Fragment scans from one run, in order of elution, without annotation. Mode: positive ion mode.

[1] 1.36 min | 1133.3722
152.0564 / 75
153.0596 / 4
284.0982 / 100
285.1020 / 12
567.1902 / 9

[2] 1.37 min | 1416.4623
152.0565 / 37
284.0984 / 100
285.1021 / 14
567.1896 / 30
568.1912 / 8

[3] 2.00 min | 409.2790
86.1002 / 6
95.0230 / 5
100.0762 / 22
110.0679 / 4
112.1137 / 10
120.0710 / 4
123.0435 / 13
136.0724 / 4
151.9590 / 5
163.0416 / 4
165.0590 / 22
171.1466 / 37
172.1492 / 6
178.1844 / 4
186.9773 / 4
187.1405 / 5
188.1728 / 4
214.9967 / 4
222.1130 / 100
223.1144 / 11
231.0223 / 5
246.9859 / 5
249.9069 / 5
251.1531 / 4
255.1424 / 4
264.1094 / 5
277.1333 / 4
280.0172 / 5
293.1841 / 38
294.1876 / 12
301.0327 / 5
322.1017 / 4
342.2223 / 4
391.2803 / 7
392.2779 / 5
398.3095 / 5

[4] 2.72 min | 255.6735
84.0804 / 28
85.0874 / 6
86.1003 / 6
93.0486 / 7
101.0707 / 4
110.0713 / 100
110.0993 / 5
111.0728 / 9
121.0448 / 5
122.0739 / 4
129.1020 / 8
156.0759 / 59
157.0807 / 11
178.1318 / 8
233.1423 / 4
234.1221 / 5
251.1477 / 4

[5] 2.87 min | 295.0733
94.0456 / 6
95.0248 / 8
97.0289 / 10
112.0511 / 63
113.0517 / 6
129.0990 / 5
135.0285 / 27
149.0450 / 14
152.0565 / 100
153.0431 / 8
153.0555 / 8
166.0724 / 41
167.0562 / 4
175.1173 / 4

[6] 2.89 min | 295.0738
95.0240 / 5
97.0290 / 11
110.0344 / 9
112.0504 / 91
113.0510 / 6
129.1013 / 7
135.0302 / 29
152.0558 / 100
153.0415 / 5
153.0580 / 7
166.0706 / 19

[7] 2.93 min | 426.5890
84.0481 / 17
101.0694 / 9
110.0721 / 100
112.0829 / 9
113.0817 / 8
129.1020 / 40
152.1430 / 9
155.0940 / 22
166.0622 / 27
171.0722 / 10
171.1480 / 10
183.1449 / 10
198.0843 / 12
198.1251 / 9
209.1321 / 9
210.1521 / 9
220.1046 / 12
225.1759 / 10
237.1341 / 10
239.1497 / 8
243.1089 / 9
243.1847 / 9
248.1054 / 13
249.0982 / 13
271.1925 / 9
279.1529 / 9
283.1448 / 9
314.1815 / 11
336.8624 / 9
337.2002 / 8
360.8818 / 13
369.8949 / 9
396.2291 / 8
407.7595 / 14
410.2128 / 10
422.2114 / 9

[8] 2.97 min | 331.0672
84.0820 / 11
101.0727 / 6
102.0626 / 5
109.0337 / 4
109.0556 / 12
110.0338 / 12
110.0701 / 6
112.0794 / 4
115.0525 / 5
119.0343 / 10
127.0406 / 7
129.0988 / 6
130.0601 / 5
130.1020 / 5
135.0291 / 38
136.0325 / 5
136.0621 / 100
136.9306 / 4
137.0561 / 5
137.0710 / 14
151.9984 / 4
152.0565 / 93
153.0540 / 13
154.0867 / 5
161.0534 / 5
163.0363 / 4
170.0543 / 4
184.1175 / 6
312.1877 / 4

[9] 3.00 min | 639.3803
110.0695 / 12
133.0588 / 9
163.0436 / 13
171.1470 / 16
171.1696 / 15
176.9870 / 9
180.1061 / 11
220.1145 / 10
230.1560 / 11
237.1321 / 13
282.0174 / 12
319.2034 / 9
331.6859 / 10
393.2113 / 13
404.1686 / 10
405.1726 / 13
413.2167 / 11
430.7587 / 11
439.0796 / 9
447.2471 / 10
514.2665 / 14
523.2916 / 19
524.3298 / 9
531.8115 / 17
532.3004 / 13
537.3260 / 10
540.3100 / 12
540.8099 / 15
543.6913 / 11
548.3281 / 9
596.2693 / 16
603.8598 / 14
604.3636 / 12
610.3492 / 12
631.3674 / 17
639.3767 / 100

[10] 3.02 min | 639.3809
110.0707 / 24
131.1187 / 7
154.1410 / 6
155.0919 / 13
171.1496 / 15
188.0683 / 13
191.1055 / 8
197.1055 / 6
247.1987 / 6
266.1198 / 14
282.1560 / 7
308.1990 / 8
328.0097 / 6
336.2060 / 11
359.2321 / 11
457.0812 / 8
471.7734 / 8
473.7827 / 10
496.2998 / 7
505.2937 / 7
514.7734 / 9
519.7973 / 7
531.8017 / 19
538.3295 / 11
539.6237 / 7
540.3114 / 10
540.8483 / 6
544.2338 / 7
547.3148 / 11
595.3436 / 19
603.8622 / 9
604.3592 / 12
622.3372 / 6
630.8630 / 15
631.3566 / 7
639.3804 / 100

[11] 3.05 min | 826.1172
188.0704 / 36
189.0732 / 6
205.0968 / 18
622.0287 / 100
623.0306 / 14

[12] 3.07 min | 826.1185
188.0704 / 37
189.0736 / 5
205.0966 / 20
622.0280 / 100
623.0296 / 14

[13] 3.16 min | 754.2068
97.0257 / 7
111.8818 / 5
112.0500 / 100
112.0887 / 4
113.0553 / 9
114.0947 / 5
154.0619 / 5
182.0592 / 6
188.0694 / 11
206.0967 / 5
211.0616 / 4
213.1175 / 7
226.0708 / 6
227.0615 / 4
244.0930 / 11
246.9767 / 5
309.0652 / 5
324.0997 / 5
333.0341 / 5
350.7385 / 5
378.0851 / 5
445.0755 / 6
550.1169 / 14
551.1102 / 8
622.0324 / 7
626.3681 / 4
639.8761 / 4
685.0949 / 4

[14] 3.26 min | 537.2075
132.0795 / 4
146.0598 / 10
159.0916 / 5
188.0708 / 100
189.0746 / 17
205.0954 / 27

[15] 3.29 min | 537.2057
86.0929 / 12
112.0847 / 14
118.0729 / 15
129.1053 / 16
136.0743 / 22
146.0637 / 23
147.0646 / 13
159.0887 / 20
168.1101 / 12
175.1202 / 18
175.1402 / 17
181.1295 / 12
185.0386 / 12
186.1236 / 14
188.0699 / 100
189.0760 / 25
193.0483 / 15
208.1600 / 12
231.1071 / 14
297.9431 / 12
302.1277 / 14
305.0829 / 16
307.2016 / 12
320.1104 / 15
337.0961 / 14
347.0767 / 13
355.0973 / 19
369.2071 / 12
371.2257 / 24
389.2117 / 12
410.2150 / 12
411.2386 / 14
485.7999 / 16
522.2966 / 12
532.2634 / 12
535.3376 / 22

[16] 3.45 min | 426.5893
83.0014 / 9
84.0440 / 23
86.0996 / 13
110.0713 / 100
112.0495 / 17
126.1219 / 12
129.1000 / 15
155.0931 / 19
156.0802 / 13
157.1067 / 13
166.0587 / 11
169.0498 / 11
171.1468 / 13
175.1180 / 10
176.0808 / 22
177.0663 / 9
181.0600 / 15
186.1267 / 13
190.1365 / 11
200.1476 / 10
209.1422 / 11
220.1058 / 10
249.0970 / 15
261.1517 / 11
262.1326 / 11
266.1197 / 16
283.1438 / 17
325.1923 / 10
337.1911 / 10
340.7053 / 10
342.2139 / 12
350.7316 / 10
363.1793 / 10
372.2407 / 10
379.7186 / 12
407.7373 / 10

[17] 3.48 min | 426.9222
84.0864 / 12
90.0619 / 12
93.0417 / 11
101.0692 / 12
104.0732 / 11
110.0700 / 100
111.0715 / 20
112.0504 / 12
112.0871 / 23
115.0853 / 14
120.0842 / 11
129.1005 / 36
136.0603 / 16
140.0827 / 14
155.0899 / 12
157.1275 / 12
166.0633 / 32
173.0980 / 11
175.1144 / 11
181.0596 / 12
196.9857 / 14
210.1670 / 16
220.1085 / 31
237.1360 / 12
254.1612 / 21
255.0792 / 12
262.1005 / 11
266.1227 / 16
279.1581 / 12
280.1721 / 12
298.1104 / 12
337.1951 / 11
342.2177 / 21
350.7359 / 12
359.2661 / 13
360.8809 / 21

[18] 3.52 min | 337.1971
84.0480 / 11
84.0819 / 12
85.0316 / 9
86.0744 / 14
88.0465 / 9
100.0756 / 8
113.0627 / 8
119.0188 / 10
127.0500 / 10
129.1026 / 100
129.1294 / 16
130.0838 / 19
130.1039 / 13
131.0879 / 14
131.1043 / 8
136.0700 / 13
139.0865 / 10
140.0966 / 8
141.1011 / 9
147.1134 / 17
157.0608 / 7
157.1498 / 8
172.9523 / 8
183.1111 / 12
186.1256 / 21
196.1106 / 8
198.1655 / 10
200.0783 / 8
200.9934 / 10
223.1582 / 8
224.1755 / 8
227.1115 / 8
260.0921 / 9
271.2072 / 8
318.1458 / 8
329.2458 / 8

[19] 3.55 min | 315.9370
84.0791 / 16
98.0610 / 12
101.0739 / 13
102.0505 / 13
109.0793 / 12
110.0387 / 14
110.0710 / 63
111.0722 / 18
112.0848 / 26
113.1114 / 16
117.0660 / 13
129.1030 / 16
135.0301 / 14
136.0734 / 22
138.0598 / 14
144.0810 / 54
145.0610 / 12
150.0761 / 100
151.0807 / 20
152.0562 / 41
153.0392 / 12
153.0586 / 20
159.0324 / 14
164.1170 / 12
176.1169 / 14
184.0850 / 21
191.1247 / 16
192.1211 / 18
195.0896 / 13
201.1063 / 13
217.1177 / 13
225.1042 / 16
225.1720 / 22
248.0982 / 13
257.8206 / 14
283.1312 / 20

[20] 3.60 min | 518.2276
88.0219 / 5
110.0732 / 4
126.0542 / 5
129.1039 / 16
147.0771 / 6
151.0774 / 5
163.0406 / 5
169.1340 / 28
170.1336 / 6
181.0708 / 5
181.1366 / 5
185.0727 / 97
186.0774 / 16
187.0707 / 6
189.0865 / 5
197.1277 / 17
201.1219 / 8
207.0980 / 22
209.1273 / 4
213.0694 / 100
214.0717 / 10
215.0663 / 12
284.1435 / 11
288.1534 / 7
294.1288 / 4
298.1767 / 11
312.1367 / 24
314.1132 / 5
368.1633 / 5
369.1572 / 7
385.2004 / 8
395.1714 / 7
413.1852 / 19
414.1837 / 9
500.2192 / 7
518.2282 / 20

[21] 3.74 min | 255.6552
84.0825 / 11
91.0525 / 10
95.0637 / 10
99.0459 / 11
100.0836 / 10
110.0303 / 10
110.0721 / 100
111.0715 / 10
111.8461 / 9
114.1010 / 11
124.0448 / 10
124.9928 / 12
127.0538 / 12
129.1005 / 41
136.0748 / 20
137.0399 / 10
139.0830 / 11
145.0274 / 15
152.9871 / 11
156.0781 / 57
158.0434 / 9
162.0986 / 10
163.0378 / 24
165.0995 / 9
166.0564 / 12
167.0838 / 9
167.1292 / 9
177.0995 / 9
183.0566 / 12
192.0850 / 11
194.1381 / 10
196.1063 / 9
197.0943 / 11
210.1699 / 16
215.1455 / 10
230.1618 / 9

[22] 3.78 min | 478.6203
110.0699 / 100
129.1012 / 57
130.1034 / 10
136.0633 / 10
139.0369 / 13
154.1015 / 10
155.0920 / 24
157.0967 / 24
163.0374 / 16
164.1200 / 14
164.1404 / 10
166.0615 / 26
171.0682 / 10
181.1003 / 10
185.0931 / 10
186.1227 / 11
191.1200 / 10
208.1485 / 11
209.1387 / 17
219.1252 / 13
220.1105 / 16
229.1151 / 10
237.1321 / 26
249.1263 / 10
256.1667 / 13
260.1938 / 11
359.2415 / 18
360.8817 / 10
361.2286 / 10
362.2108 / 13
392.2329 / 10
396.2323 / 11
413.7059 / 11
427.7391 / 10
471.7835 / 14
472.2800 / 15

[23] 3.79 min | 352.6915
84.0821 / 5
104.0537 / 7
117.0330 / 12
120.0815 / 4
127.0873 / 13
129.1022 / 12
135.0427 / 24
136.0704 / 4
145.0277 / 18
147.0787 / 6
163.0388 / 100
164.0420 / 8
184.1074 / 5
209.0920 / 12
226.1170 / 8
243.1408 / 4

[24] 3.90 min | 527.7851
86.0947 / 43
102.0536 / 39
110.0718 / 63
112.0874 / 42
116.0712 / 51
127.0480 / 36
127.0838 / 65
129.1018 / 100
130.0480 / 71
136.0750 / 85
141.0647 / 38
147.1177 / 43
158.0906 / 51
163.0392 / 43
173.1280 / 43
175.1166 / 84
181.0612 / 34
182.0844 / 37
187.1082 / 55
209.0915 / 42
212.0921 / 64
239.1160 / 42
240.0997 / 60
240.1413 / 35
268.1675 / 36
271.1770 / 58
289.0594 / 35
289.1604 / 38
298.1664 / 36
311.1291 / 43
376.1991 / 40
385.2051 / 34
411.7119 / 49
412.1382 / 35
436.2220 / 40
486.2621 / 38

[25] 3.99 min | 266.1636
112.1124 / 19
123.0452 / 100
124.0475 / 10
129.1381 / 5
137.0594 / 5
165.0551 / 13
222.1127 / 59
223.1153 / 7

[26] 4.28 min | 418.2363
84.0829 / 41
86.0986 / 13
110.0708 / 24
120.0806 / 31
129.1015 / 100
130.0473 / 23
136.0757 / 25
141.0984 / 15
145.0223 / 13
157.1053 / 11
158.0912 / 23
163.0380 / 23
166.0608 / 11
173.1261 / 19
182.1273 / 12
183.1499 / 21
185.1286 / 14
186.0822 / 15
186.1349 / 24
195.1046 / 12
200.1407 / 17
201.1258 / 13
205.0988 / 14
207.1120 / 24
210.1744 / 11
211.1174 / 13
215.1385 / 12
221.1230 / 14
224.9157 / 12
226.1160 / 14
237.1247 / 12
240.1316 / 17
276.1718 / 16
284.1073 / 12
319.1950 / 14
377.0912 / 11

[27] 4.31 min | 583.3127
84.0809 / 46
86.0982 / 36
110.0702 / 49
129.1026 / 100
133.0587 / 23
147.0747 / 26
155.0822 / 27
163.0390 / 96
164.0405 / 29
167.1239 / 22
182.0805 / 27
187.1024 / 22
199.1821 / 26
201.0858 / 23
254.1186 / 29
323.6728 / 24
337.6664 / 32
346.1840 / 27
388.1863 / 24
396.7021 / 35
397.2092 / 24
402.1909 / 32
410.6918 / 35
411.2073 / 22
411.7076 / 21
436.2248 / 23
444.7356 / 34
453.2444 / 43
453.7469 / 43
454.7688 / 25
467.2395 / 25
467.7449 / 30
509.7876 / 27
510.2973 / 33
524.3080 / 32
583.3129 / 52

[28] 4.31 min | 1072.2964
107.0536 / 5
111.0434 / 5
147.0443 / 84
148.0476 / 8
167.0333 / 100
168.0352 / 7
169.0447 / 10
185.0450 / 5
209.0439 / 14
211.0230 / 9
213.0906 / 6
214.0528 / 8
231.0966 / 6
235.0597 / 9
250.0764 / 5
257.0776 / 7
258.0425 / 21
259.0506 / 5
275.0900 / 9
277.0719 / 6
284.0774 / 8
293.1008 / 83
294.1025 / 8
295.0790 / 6
311.0754 / 6
317.0641 / 17
329.0874 / 10
335.0740 / 36
336.0739 / 11
414.1189 / 13
420.0939 / 14
459.1283 / 25
460.1350 / 9
479.1178 / 10
576.1688 / 6
892.2256 / 5

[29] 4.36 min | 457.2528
84.0827 / 18
86.0963 / 26
129.1018 / 100
136.0745 / 14
152.1419 / 13
181.0962 / 15
183.1494 / 38
184.1524 / 15
185.1645 / 95
186.1662 / 13
198.1227 / 22
199.1083 / 18
209.0913 / 13
211.1427 / 43
213.1598 / 19
226.1178 / 50
228.1696 / 14
230.0764 / 35
244.1294 / 41
247.1277 / 16
254.1129 / 15
278.1475 / 13
313.1498 / 40
325.1848 / 14
330.1766 / 13
341.1455 / 57
343.1946 / 17
344.1822 / 19
358.1705 / 67
359.1757 / 13
386.1668 / 28
412.2175 / 17
438.1957 / 14
438.2683 / 19
440.2128 / 22
455.2195 / 21

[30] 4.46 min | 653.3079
101.0685 / 6
102.0556 / 14
119.0482 / 5
129.1025 / 6
133.0603 / 6
136.0754 / 92
137.0774 / 8
147.0433 / 7
156.1016 / 12
175.1197 / 31
183.1120 / 29
183.1479 / 9
184.1156 / 5
201.1236 / 100
202.1263 / 15
211.1084 / 7
211.1433 / 6
227.0670 / 5
229.1175 / 22
233.0901 / 6
235.1439 / 7
244.0935 / 7
251.1008 / 10
271.1743 / 7
279.0972 / 20
296.1247 / 6
359.1213 / 7
368.2273 / 29
370.1349 / 5
385.2541 / 30
386.2556 / 9
407.1557 / 5
499.2988 / 5
539.2582 / 5
556.3187 / 36
557.3217 / 10

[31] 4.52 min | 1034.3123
147.0448 / 11
275.0922 / 6
293.1037 / 13
329.0638 / 6
383.0769 / 11
401.0855 / 100
402.0879 / 22
403.0948 / 6
563.1407 / 24
564.1414 / 7
565.1437 / 4
725.1915 / 5
855.2301 / 24
856.2379 / 8
857.2322 / 4
1017.2840 / 18
1018.2919 / 10
1019.2889 / 6
1032.5439 / 4

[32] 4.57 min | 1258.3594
147.0431 / 79
148.0473 / 8
167.0338 / 100
168.0368 / 9
169.0488 / 10
179.0468 / 19
185.0415 / 9
189.0309 / 17
209.0447 / 11
211.0246 / 7
213.0868 / 7
233.0572 / 11
251.0881 / 7
257.0799 / 6
275.0899 / 22
277.0708 / 6
290.0789 / 7
293.1016 / 89
294.1055 / 11
308.0906 / 92
309.0948 / 14
310.0830 / 8
315.0633 / 18
317.0702 / 13
329.0865 / 10
335.0748 / 36
418.1305 / 7
444.1057 / 13
459.1281 / 41
460.1295 / 14
477.1151 / 6
600.1841 / 14
606.1555 / 6
804.2089 / 6
966.2590 / 7
1258.3597 / 14

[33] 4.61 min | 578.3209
84.0810 / 45
86.0946 / 54
110.0703 / 41
115.0823 / 16
120.0796 / 21
129.1020 / 100
131.1168 / 20
132.1216 / 16
136.0737 / 26
143.1152 / 17
163.0408 / 17
171.0850 / 17
171.1155 / 24
173.1247 / 19
183.1498 / 32
186.1292 / 17
197.0996 / 17
203.1375 / 32
211.1442 / 23
214.1716 / 16
225.1173 / 17
230.0762 / 29
231.1035 / 21
242.1469 / 31
242.1848 / 18
244.0907 / 23
287.0987 / 20
300.1895 / 59
301.1902 / 18
317.0627 / 19
329.1099 / 24
339.0928 / 27
357.1120 / 20
374.2395 / 19
381.2086 / 16
469.1876 / 17

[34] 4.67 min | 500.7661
86.0966 / 6
115.0495 / 5
129.1004 / 8
130.0639 / 12
132.0790 / 17
147.0424 / 6
157.0930 / 4
157.1317 / 25
158.0903 / 11
159.0904 / 100
160.0936 / 10
170.0593 / 24
171.0609 / 5
175.1174 / 12
185.1273 / 5
186.0861 / 7
187.0862 / 4
199.0847 / 5
215.1129 / 5
227.0793 / 10
229.0902 / 11
243.1439 / 5
244.1055 / 11
255.1072 / 5
257.1224 / 4
257.1602 / 6
300.1287 / 5
300.1656 / 6
339.1417 / 5
371.1983 / 7
400.1932 / 12
400.6964 / 6
428.2206 / 8
445.2505 / 5

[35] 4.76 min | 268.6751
84.0817 / 60
84.1155 / 13
86.0983 / 26
91.0541 / 72
92.0844 / 12
106.0724 / 12
107.0490 / 28
117.0667 / 12
118.0636 / 29
119.0482 / 88
120.0522 / 20
120.0853 / 10
126.0971 / 10
129.1004 / 55
130.1050 / 16
136.0176 / 9
136.0746 / 100
136.1161 / 14
137.0738 / 18
138.1103 / 10
147.0454 / 14
152.0668 / 9
152.1407 / 15
156.0176 / 11
159.0924 / 12
165.1403 / 11
170.0619 / 11
179.1580 / 13
182.1761 / 11
185.1000 / 12
195.1482 / 12
197.1622 / 17
199.1736 / 19
207.1426 / 10
252.1845 / 11
260.1593 / 10

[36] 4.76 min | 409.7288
96.0472 / 16
110.0712 / 35
112.0873 / 21
115.0860 / 22
120.0799 / 28
127.0490 / 19
129.1007 / 60
136.0744 / 100
137.0762 / 32
143.1252 / 22
146.0531 / 17
155.1125 / 18
156.0771 / 32
159.0903 / 18
165.0534 / 28
171.0876 / 18
175.1193 / 17
185.1014 / 20
185.1583 / 17
195.1121 / 26
199.1091 / 16
221.1074 / 18
222.1131 / 31
225.1727 / 25
233.1242 / 20
237.1346 / 50
251.1547 / 20
254.1616 / 22
269.1571 / 28
272.1675 / 20
296.1572 / 19
339.2461 / 20
350.2184 / 18
370.2486 / 18
385.2567 / 28
386.2747 / 18

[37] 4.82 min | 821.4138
110.0706 / 19
115.0521 / 18
129.1037 / 25
130.1087 / 18
136.0750 / 37
147.0452 / 36
163.0382 / 16
181.0554 / 19
197.1276 / 28
200.1414 / 29
226.1149 / 17
228.1366 / 21
260.1608 / 23
278.1127 / 40
285.1515 / 17
293.1010 / 26
303.0500 / 52
304.0533 / 24
317.0629 / 100
318.0703 / 27
385.7205 / 19
456.2757 / 16
479.1185 / 18
480.1221 / 16
541.3112 / 22
653.4033 / 17
658.3135 / 19
675.3546 / 23
752.8916 / 32
754.3955 / 21
760.4066 / 17
771.2206 / 16
818.4593 / 17
818.9206 / 27
819.4648 / 18
821.4158 / 67

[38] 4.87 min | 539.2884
86.0973 / 16
88.0377 / 4
91.0574 / 5
102.0565 / 6
119.0482 / 8
120.0806 / 6
129.1012 / 19
136.0755 / 100
137.0794 / 9
147.0414 / 4
157.1108 / 4
169.1077 / 7
169.1326 / 8
183.1498 / 5
187.1063 / 4
187.1440 / 5
189.1237 / 15
197.1042 / 5
198.1066 / 4
209.0797 / 5
226.1194 / 6
240.1415 / 6
249.1594 / 14
353.2310 / 5
398.2473 / 6
512.2910 / 5

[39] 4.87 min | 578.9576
110.0714 / 34
120.0799 / 34
129.1017 / 28
136.0757 / 84
141.0659 / 20
143.1161 / 15
147.0760 / 13
158.0920 / 9
165.1025 / 15
166.0629 / 9
173.1288 / 45
175.1200 / 20
183.1489 / 20
186.0877 / 100
201.1223 / 14
211.1452 / 9
227.1037 / 13
235.1480 / 24
236.1436 / 9
240.1345 / 18
244.0938 / 12
257.1614 / 57
258.1642 / 12
263.1384 / 10
278.1119 / 18
285.1563 / 41
295.1662 / 38
304.1289 / 18
321.1572 / 10
326.1715 / 16
349.1499 / 21
375.2010 / 9
391.1601 / 10
403.1997 / 11
420.2231 / 17
448.2198 / 11

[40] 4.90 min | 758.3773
86.0949 / 20
87.0603 / 17
129.1007 / 20
136.0752 / 17
147.0443 / 16
175.1198 / 17
183.1530 / 15
185.0958 / 21
199.1056 / 30
211.1453 / 20
212.1468 / 16
221.0895 / 15
227.0694 / 16
227.1013 / 100
229.1152 / 30
260.1135 / 16
303.0508 / 49
317.0643 / 86
318.0698 / 17
326.1727 / 34
340.1845 / 37
368.2320 / 16
386.2504 / 19
411.2551 / 23
439.2531 / 15
508.2879 / 14
556.3193 / 23
557.3232 / 16
671.3646 / 20
684.3111 / 18
693.3380 / 18
693.8390 / 14
701.8395 / 37
702.3317 / 32
702.8356 / 17
758.3792 / 59

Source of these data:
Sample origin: Solanum tuberosum
Acquired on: maXis Impact
Material: potato tuber
Flesh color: Purple
Method: C18 reversed-phase, positive polarity, maXis Impact
Strain: All Blue
Treatment: Baked
Study: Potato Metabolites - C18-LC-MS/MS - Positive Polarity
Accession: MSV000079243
